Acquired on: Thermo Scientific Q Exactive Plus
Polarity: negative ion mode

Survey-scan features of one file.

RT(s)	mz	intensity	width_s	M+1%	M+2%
141	295.0936	9.6e4	7	15	-
142	88.9881	6.8e5	11	-	-
142	245.1143	5.8e5	7	11	-
143	213.1246	2.7e5	33	-	-
143	89.0245	9.1e5	3	-	-
144	360.1413	1.5e5	8	18	-
145	228.0377	9.5e4	8	-	-
145	218.0129	8.3e4	8	10	-
147	270.0477	4.1e5	7	8	9
149	144.0666	2.7e5	9	6	-
150	302.1358	1.4e5	8	13	-
152	191.0562	1.5e5	7	9	-
156	164.0644	7.8e4	11	-	-
157	112.9856	5.8e5	23	-	-
157	308.9942	1.7e5	23	-	-
157	355.0758	1.4e5	9	-	-
157	277.0596	2.7e5	8	12	34
157	326.0994	7.8e4	10	18	-
158	173.0820	7.9e4	8	-	-
158	406.1618	3.9e5	7	21	4
159	125.0355	1.4e5	14	-	-
159	96.9696	1.9e5	296	-	-
160	310.0021	3.2e5	23	14	18
160	429.0752	3.4e5	11	-	-
160	428.0672	8.7e4	13	-	-
161	147.0451	4.1e5	9	-	-
161	232.0591	3.9e5	14	-	-
161	318.0098	2.0e5	20	13	7
161	354.9996	7.7e4	23	-	-
161	474.0729	1.6e5	13	24	-
161	218.0129	1.3e5	6	-	-
161	548.1486	9.4e4	7	27	29
162	146.9660	3.8e5	10	-	-
162	281.0990	1.6e5	9	11	6
162	593.1465	1.3e5	8	33	-
162	437.0830	1.1e5	10	27	-
162	712.2198	9.4e4	5	44	-
162	430.0786	8.3e4	11	-	-
163	232.0285	2.9e5	7	7	5
163	258.0620	1.3e5	12	13	-
